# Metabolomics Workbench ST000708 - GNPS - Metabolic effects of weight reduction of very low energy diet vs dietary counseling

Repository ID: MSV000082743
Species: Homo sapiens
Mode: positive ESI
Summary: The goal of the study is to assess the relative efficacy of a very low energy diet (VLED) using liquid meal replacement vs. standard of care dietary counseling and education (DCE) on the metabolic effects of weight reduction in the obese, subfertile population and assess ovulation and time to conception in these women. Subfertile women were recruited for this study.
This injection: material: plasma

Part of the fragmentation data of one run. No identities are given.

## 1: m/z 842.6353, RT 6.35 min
strong (>30%): 784.582
medium (5-30%): 657.569 184.073

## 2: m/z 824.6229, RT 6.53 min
strong (>30%): 766.573
medium (5-30%): 184.074
weak (<5%): 641.425

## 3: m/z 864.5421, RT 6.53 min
strong (>30%): 864.547 804.485
medium (5-30%): 761.439 457.214
weak (<5%): 766.560 679.581 805.486 802.534 764.547 679.529 479.206

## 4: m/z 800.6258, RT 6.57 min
strong (>30%): 742.571 800.615
medium (5-30%): 184.072

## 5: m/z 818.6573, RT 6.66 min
strong (>30%): 760.583
medium (5-30%): 184.072

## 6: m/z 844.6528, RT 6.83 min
strong (>30%): 786.598
medium (5-30%): 844.651 184.072

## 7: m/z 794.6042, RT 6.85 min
strong (>30%): 794.596 653.544
medium (5-30%): 184.073
weak (<5%): 652.538 651.537

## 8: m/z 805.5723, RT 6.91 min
strong (>30%): 747.599 746.523 415.272 413.263 414.270 794.602
medium (5-30%): 746.503 184.071 747.628 775.514 770.597 746.604 718.592 622.491 389.291 506.366 788.576 746.467

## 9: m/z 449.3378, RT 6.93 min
strong (>30%): 449.335 59.063
weak (<5%): 366.148 350.347 366.219 323.220

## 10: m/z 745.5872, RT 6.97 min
strong (>30%): 604.536
medium (5-30%): 603.535 184.072

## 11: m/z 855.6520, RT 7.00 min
strong (>30%): 768.552 627.534 855.659
medium (5-30%): 797.636 341.304
weak (<5%): 768.609 184.070 797.599

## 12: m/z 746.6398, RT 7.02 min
strong (>30%): 605.542 184.073
medium (5-30%): 604.537 603.534

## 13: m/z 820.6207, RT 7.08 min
strong (>30%): 762.601 820.630
medium (5-30%): 184.072

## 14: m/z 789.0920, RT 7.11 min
strong (>30%): 784.581 785.582 492.341 184.073 789.099
medium (5-30%): 602.523 733.503 734.508 146.986 627.536 772.466 367.194 725.496 725.518 601.535 786.564 785.540 771.443

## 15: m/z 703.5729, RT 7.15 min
strong (>30%): 340.293 339.288 562.524 364.259 314.278 313.273 365.261 391.276
medium (5-30%): 390.274 247.242 393.292 685.517 311.262 462.297 312.252 391.320 312.273 544.511

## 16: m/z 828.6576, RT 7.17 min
strong (>30%): 770.605
medium (5-30%): 828.657 184.070 810.672 468.328 361.261
weak (<5%): 768.603 768.578 810.716 770.655 769.505

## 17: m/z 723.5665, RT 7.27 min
strong (>30%): 582.543 723.560
medium (5-30%): 580.544 581.542

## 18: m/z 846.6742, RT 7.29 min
strong (>30%): 788.613
medium (5-30%): 184.074 705.597
weak (<5%): 764.520

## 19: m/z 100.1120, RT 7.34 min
strong (>30%): 100.113 55.057 83.087
medium (5-30%): 58.068 53.041
weak (<5%): 58.032

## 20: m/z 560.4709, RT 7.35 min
strong (>30%): 560.473 525.475
medium (5-30%): 287.247 286.241 315.273 285.239
weak (<5%): 314.268 315.287 314.280 313.280

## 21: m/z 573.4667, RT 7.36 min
strong (>30%): 573.459
medium (5-30%): 59.062

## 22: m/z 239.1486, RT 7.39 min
strong (>30%): 197.093 163.071 155.047 84.083 154.087 170.083 127.050 105.033
medium (5-30%): 128.038 153.942 169.100 152.066 110.022 163.083 124.070 127.077 109.052 221.156

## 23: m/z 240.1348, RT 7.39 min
strong (>30%): 240.133 127.085
medium (5-30%): 85.040 198.092 149.019
weak (<5%): 156.040

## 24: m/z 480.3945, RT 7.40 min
strong (>30%): 480.392 88.111
medium (5-30%): 89.113 439.136 281.061
weak (<5%): 463.373

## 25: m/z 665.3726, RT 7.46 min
strong (>30%): 548.540 566.551 264.267
medium (5-30%): 567.265 530.530 623.336 665.372
weak (<5%): 282.280 663.384 605.444

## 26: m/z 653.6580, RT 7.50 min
strong (>30%): 653.655
medium (5-30%): 88.113 548.538
weak (<5%): 566.557 264.270 282.276 413.269 518.525

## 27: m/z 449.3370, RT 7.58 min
strong (>30%): 449.337 59.063
weak (<5%): 350.343 419.300

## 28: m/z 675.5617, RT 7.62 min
strong (>30%): 675.562
medium (5-30%): 616.180 303.220 59.062 616.159

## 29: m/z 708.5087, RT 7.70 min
strong (>30%): 708.511 663.454
medium (5-30%): 607.394 551.330 495.265
weak (<5%): 439.203 706.266 383.138

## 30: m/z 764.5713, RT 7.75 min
strong (>30%): 764.568
medium (5-30%): 579.535 102.128
weak (<5%): 663.453 607.397 617.165 184.075 495.260 705.471

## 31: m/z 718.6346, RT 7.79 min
strong (>30%): 718.633
medium (5-30%): 100.112 603.533 658.494 184.070 603.556 611.265
weak (<5%): 313.272 603.501 577.501 322.211 701.510 83.087 378.266 392.288 321.216 137.131

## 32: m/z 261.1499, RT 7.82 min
strong (>30%): 98.975
medium (5-30%): 159.030 99.980 140.001 158.996 141.008 201.061 160.037 159.996 141.038 220.060 201.018 200.060
weak (<5%): 242.982 200.024 140.966 200.939

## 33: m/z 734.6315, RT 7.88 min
strong (>30%): 734.631 576.507
medium (5-30%): 676.479 184.072 627.275 88.111 609.231 609.257 591.501 489.393 616.163 704.578 385.003 369.026
weak (<5%): 219.095 201.082 591.477 356.974

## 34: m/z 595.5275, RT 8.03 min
strong (>30%): 577.518 595.532 338.274 337.272 313.272
medium (5-30%): 339.290 577.578 237.241 236.240 578.506 311.276 265.276
weak (<5%): 337.295 265.244 577.554 135.116

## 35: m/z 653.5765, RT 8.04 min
strong (>30%): 59.060 618.553
medium (5-30%): 88.124 59.069

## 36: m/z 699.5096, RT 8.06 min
strong (>30%): 617.517 579.533 601.526
medium (5-30%): 639.164 601.503 426.325
weak (<5%): 639.473

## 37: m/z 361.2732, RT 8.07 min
strong (>30%): 361.269 240.988
medium (5-30%): 301.046 259.003 269.226 163.069 164.080
weak (<5%): 203.175 98.976 91.056 259.954 163.079 352.274 301.079 260.955 119.085 200.881 106.038

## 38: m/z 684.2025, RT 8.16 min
strong (>30%): 684.201
medium (5-30%): 429.087 341.015 355.067 221.084
weak (<5%): 281.048 207.031 266.997 682.017 400.981 147.063 295.098 371.086 489.057 475.013 415.038 445.128

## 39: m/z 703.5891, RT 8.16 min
strong (>30%): 643.493
medium (5-30%): 643.552

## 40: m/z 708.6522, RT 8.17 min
strong (>30%): 663.460 88.112

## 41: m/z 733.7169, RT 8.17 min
strong (>30%): 733.706
medium (5-30%): 638.147 88.112 646.601 341.308

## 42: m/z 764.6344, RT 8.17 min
strong (>30%): 764.627 579.528 491.371
medium (5-30%): 575.510 467.373 465.359 704.534
weak (<5%): 102.128 729.602 340.288 413.253 493.361 467.346 374.321 184.072

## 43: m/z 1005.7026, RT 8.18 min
strong (>30%): 1005.710 932.623 311.200 820.462 876.524 219.177
medium (5-30%): 255.137 932.649 932.572 838.706 876.571
weak (<5%): 283.287

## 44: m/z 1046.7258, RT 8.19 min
strong (>30%): 837.695 986.534 1046.712
medium (5-30%): 1016.587 986.693 942.674 59.061

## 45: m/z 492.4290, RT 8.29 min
strong (>30%): 102.129
medium (5-30%): 363.176 475.300 419.239
weak (<5%): 419.357 475.281 251.052 475.409 307.108

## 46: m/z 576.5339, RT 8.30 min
strong (>30%): 559.398 233.192 277.212 165.088 209.115 177.109 89.058
medium (5-30%): 559.363 133.081 102.127 133.090 57.078 413.303

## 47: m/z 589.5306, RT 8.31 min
strong (>30%): 589.528
medium (5-30%): 59.063 313.240
weak (<5%): 259.182

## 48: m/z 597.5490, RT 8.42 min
strong (>30%): 579.527 339.290 314.276 313.271 340.293 341.306
medium (5-30%): 579.552 313.285 241.267 340.277 339.322 240.276 239.242
weak (<5%): 580.575 579.579

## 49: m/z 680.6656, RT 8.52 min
strong (>30%): 663.455 607.382 551.317
medium (5-30%): 680.660 495.262 603.532 407.321 383.318 575.482
weak (<5%): 645.592 662.636 439.216 381.296 435.345

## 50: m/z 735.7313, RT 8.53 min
strong (>30%): 735.732
medium (5-30%): 88.113 630.613 648.641
weak (<5%): 630.593 630.650 675.489 657.516 184.082

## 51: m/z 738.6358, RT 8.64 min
strong (>30%): 619.505 738.636
medium (5-30%): 88.113 703.579

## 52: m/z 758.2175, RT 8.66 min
strong (>30%): 758.221
medium (5-30%): 281.050 503.107 429.088 341.018 355.068
weak (<5%): 415.036 221.083 147.065 326.966 207.034 184.072 267.001 295.104

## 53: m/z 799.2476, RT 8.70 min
strong (>30%): 799.247
medium (5-30%): 391.280 392.282 736.159 739.452 59.063 149.021 392.301
weak (<5%): 695.075 781.527 739.071 739.103 739.318 184.071 652.135 661.142 659.630 739.603

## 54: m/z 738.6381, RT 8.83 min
strong (>30%): 738.638 619.505
medium (5-30%): 720.686 703.572 88.112 433.277
weak (<5%): 721.593 580.540 702.674 100.114 685.571

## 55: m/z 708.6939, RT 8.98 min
strong (>30%): 708.696
medium (5-30%): 409.334 59.063 435.346 575.510
weak (<5%): 691.596 603.524 521.459 411.367 673.556 603.545 691.480 411.343 437.369 407.319 337.270 632.637 463.377

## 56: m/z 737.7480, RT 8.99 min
strong (>30%): 702.576 737.744 720.526
medium (5-30%): 432.290 179.001 88.113 579.535 632.629 720.583 684.571 431.275 180.002 720.608 650.652
weak (<5%): 677.509 180.984 686.541 194.997

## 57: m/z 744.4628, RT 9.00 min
strong (>30%): 744.465 599.501
medium (5-30%): 603.535 609.188 272.926 600.498 600.524 263.232 599.533 361.255 184.072 604.343 629.545
weak (<5%): 591.183 603.506 591.166 455.187 397.363

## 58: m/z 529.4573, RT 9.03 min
strong (>30%): 529.461
medium (5-30%): 235.169 487.450 219.171
weak (<5%): 221.115 161.093 417.336 217.156 203.104 179.104 165.059 473.411 259.164 163.114 251.267 102.126 121.059 149.062

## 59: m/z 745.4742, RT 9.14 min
strong (>30%): 745.472 601.517 599.501
medium (5-30%): 272.922 609.187 602.513 600.508
weak (<5%): 591.186 627.204 604.533 553.170 216.895 337.274 685.434

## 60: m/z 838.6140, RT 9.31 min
strong (>30%): 778.586 838.618
medium (5-30%): 761.489 773.536 419.244 761.514 791.560
weak (<5%): 680.611
